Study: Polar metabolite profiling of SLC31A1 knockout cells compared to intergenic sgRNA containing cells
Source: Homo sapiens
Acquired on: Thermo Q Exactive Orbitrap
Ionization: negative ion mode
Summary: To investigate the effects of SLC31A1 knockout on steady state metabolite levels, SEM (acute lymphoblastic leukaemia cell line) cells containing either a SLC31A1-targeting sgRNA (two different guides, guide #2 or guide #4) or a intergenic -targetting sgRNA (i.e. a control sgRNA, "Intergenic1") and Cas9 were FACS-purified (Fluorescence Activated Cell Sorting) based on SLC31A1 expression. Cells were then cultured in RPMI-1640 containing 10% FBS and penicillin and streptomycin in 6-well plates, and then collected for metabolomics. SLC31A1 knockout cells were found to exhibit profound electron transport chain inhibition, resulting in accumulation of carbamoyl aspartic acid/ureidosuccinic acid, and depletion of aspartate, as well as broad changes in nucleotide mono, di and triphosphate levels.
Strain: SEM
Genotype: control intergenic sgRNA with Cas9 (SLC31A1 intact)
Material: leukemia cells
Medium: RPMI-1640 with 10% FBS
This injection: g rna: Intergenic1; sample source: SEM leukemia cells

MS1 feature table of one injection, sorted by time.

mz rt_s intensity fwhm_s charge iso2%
239.140 664 8.9e4 13 - -
119.035 665 9.0e5 10 - -
149.009 665 5.2e5 13 - -
311.062 665 3.9e5 15 - -
105.016 665 2.3e5 8 - -
264.474 665 2.0e5 16 - -
351.057 665 1.2e5 10 - -
427.025 665 1.1e5 10 - -
123.045 665 9.9e4 16 - -
255.015 665 9.8e4 12 - -
258.921 665 8.8e4 12 - -
407.027 666 5.6e5 21 1 -
198.004 666 5.3e5 14 1 -
201.004 666 1.7e5 10 - -
394.992 666 1.6e5 24 - -
497.058 666 1.1e5 14 - -
193.035 667 3.7e5 14 - -
146.994 667 2.7e5 8 - -
365.017 667 2.6e5 33 - -
197.969 667 8.9e4 15 - -
313.020 667 8.8e4 9 - -
126.986 667 8.8e4 9 - -
80.965 669 3.8e5 318 - -
198.062 669 3.2e5 12 - -
425.039 669 2.9e5 6 - -
113.024 669 2.4e5 13 - -
406.031 669 1.5e5 10 - -
463.053 669 1.4e5 9 - -
504.959 669 1.3e5 14 - -
409.043 669 1.2e5 16 - -
295.067 669 1.1e5 22 - -
110.025 669 9.6e4 26 - -
161.009 670 1.4e6 10 1 -
272.041 670 6.9e5 13 - -
249.042 670 3.4e5 22 - -
277.037 670 3.0e5 14 - -
142.998 670 2.3e5 9 - -
401.017 670 2.0e5 13 - -
96.009 670 1.2e5 7 - -
154.005 670 1.1e5 28 - -
139.004 670 9.8e4 17 - -
379.033 671 9.7e5 15 1 -
426.982 671 5.8e5 19 1 -
735.986 671 2.4e5 12 - -
378.036 671 2.3e5 15 - -
282.020 671 1.3e5 13 - -
303.036 671 1.2e5 10 - -
95.014 671 1.1e5 20 - -
363.068 671 9.0e4 17 - -
134.987 672 3.2e5 8 - -
402.995 672 3.1e5 10 - -
422.998 672 2.6e5 12 - -
261.025 672 2.3e5 17 - -
306.052 672 1.9e5 9 - -
452.982 672 1.2e5 8 - -
587.030 672 1.2e5 7 - -
409.099 672 1.1e5 10 - -
456.993 673 1.2e6 10 1 -
351.038 673 8.0e5 20 - -
307.048 673 6.5e5 12 - -
164.056 673 2.8e5 12 - -
197.909 673 2.4e5 12 - -
105.757 673 1.3e5 12 - -
194.997 673 9.9e4 22 - -
198.016 673 8.9e4 21 - -
415.037 674 7.1e5 12 1 -
279.053 674 6.6e5 9 - -
89.024 674 5.0e5 29 - -
108.004 674 4.8e5 8 - -
459.001 674 3.9e5 15 1 -
153.990 674 3.2e5 27 - -
350.042 674 2.7e5 15 - -
534.969 674 2.3e5 9 - -
795.056 674 1.7e5 9 - -
423.251 674 1.5e5 8 - -
289.115 674 1.4e5 8 - -
481.047 674 1.4e5 9 - -
278.057 674 1.3e5 17 - -
437.006 674 1.2e5 14 - -
164.989 674 1.1e5 47 - -
199.025 675 6.7e5 14 - -
273.025 675 6.5e5 15 - -
134.047 675 4.7e5 59 - -
223.046 675 3.7e5 13 - -
157.012 675 3.1e5 19 - -
111.045 675 1.0e5 17 - -
328.937 675 9.7e4 13 - -
480.982 675 9.7e4 24 - -
114.020 675 9.0e4 10 - -
445.005 675 9.0e4 9 - -
100.040 675 8.8e4 15 - -
437.019 677 9.8e5 13 1 -
135.025 677 4.6e5 9 - -
228.997 677 4.5e5 38 - -
310.988 677 4.3e5 19 - -
239.004 677 2.8e5 54 - -
135.073 677 2.1e5 13 - -
320.031 677 1.8e5 24 - -
109.029 677 1.2e5 19 - -
135.025 678 4.9e5 16 - -
134.988 678 3.2e5 14 - -
306.940 678 3.1e5 35 - -
97.029 678 1.6e5 13 - -
362.992 678 1.5e5 5 - -
135.021 678 1.4e5 12 - -
423.078 678 1.2e5 28 - -
381.048 679 3.3e5 29 - -
407.008 679 3.3e5 22 - -
321.027 680 5.6e5 27 - -
108.004 680 4.4e5 5 - -
203.020 680 1.5e5 29 - -
156.004 680 1.0e5 44 - -
297.025 680 9.6e4 14 - -
285.025 681 1.2e5 23 - -
265.056 681 1.1e5 14 - -
380.052 681 9.8e4 30 - -
218.031 681 9.6e4 16 - -
358.955 681 9.5e4 8 - -
233.155 682 1.2e5 29 - -
167.035 682 1.0e5 41 - -
179.020 684 8.7e5 14 - -
279.015 684 4.3e5 14 - -
572.977 684 2.5e5 16 - -
234.062 684 2.3e5 12 - -
428.990 684 1.5e5 29 - -
171.030 684 1.2e5 41 - -
265.048 684 1.2e5 9 - -
319.044 684 1.1e5 8 - -
153.990 685 3.9e5 13 - -
385.026 685 3.0e5 28 - -
287.041 685 2.3e5 22 - -
105.015 685 2.0e5 10 - -
197.958 685 1.4e5 20 - -
170.997 685 1.3e5 19 - -
105.048 685 1.1e5 10 - -
313.020 685 1.1e5 10 - -
175.036 686 1.2e6 10 - -
247.046 686 7.6e5 12 - -
395.028 686 5.0e5 14 - -
295.046 686 2.8e5 14 - -
394.031 686 1.6e5 16 - -
208.993 686 1.2e5 20 - -
149.061 686 1.1e5 17 - -
94.993 686 9.8e4 62 - -
249.061 687 3.0e5 15 - -
483.043 687 1.1e5 14 - -
303.083 688 1.2e6 12 1 -
293.051 688 6.7e5 14 - -
267.036 688 3.2e5 15 - -
255.015 688 1.6e5 14 - -
159.030 688 1.2e5 20 - -
285.073 689 5.8e5 10 1 -
363.057 689 3.7e5 13 1 -
197.915 689 3.5e5 21 - -
281.051 689 2.4e5 16 - -
432.092 689 2.2e5 12 - -
407.083 689 1.9e5 41 - -
317.015 689 1.1e5 6 - -
286.970 689 1.0e5 13 - -
108.004 691 4.7e5 10 - -
388.966 691 4.2e5 38 1 -
241.012 691 3.8e5 8 - -
198.058 691 2.7e5 8 - -
509.059 691 2.7e5 12 - -
249.025 691 2.6e5 16 - -
184.986 691 2.5e5 15 - -
323.062 691 1.7e5 13 - -
466.943 691 1.6e5 31 - -
309.992 691 1.1e5 24 - -
453.033 691 9.2e4 22 - -
341.073 692 7.4e5 10 - -
135.036 692 1.9e5 9 - -
387.969 692 1.2e5 35 - -
243.014 692 9.9e4 20 - -
263.041 693 3.7e5 36 - -
602.987 693 2.8e5 41 1 -
425.038 693 2.5e5 20 - -
185.046 693 2.1e5 15 - -
233.030 693 1.6e5 34 - -
329.051 693 1.2e5 17 - -
239.020 693 1.2e5 10 - -
219.051 693 1.1e5 9 - -
242.031 693 1.0e5 22 - -
402.011 693 1.0e5 15 - -
656.890 693 8.8e4 16 - -
108.004 694 4.9e5 11 - -
315.036 694 2.0e5 22 - -
288.036 694 1.2e5 16 - -
367.052 694 1.0e5 12 - -
319.067 694 1.0e5 26 - -
275.041 695 1.0e6 30 1 -
347.062 695 2.1e5 28 - -
299.041 695 1.4e5 28 - -
169.051 695 1.1e5 14 - -
130.023 695 9.9e4 19 - -
182.046 695 9.5e4 15 - -
257.030 696 7.1e5 15 1 -
206.031 696 1.4e5 15 - -
285.025 696 1.3e5 9 - -
151.040 696 1.1e5 20 - -
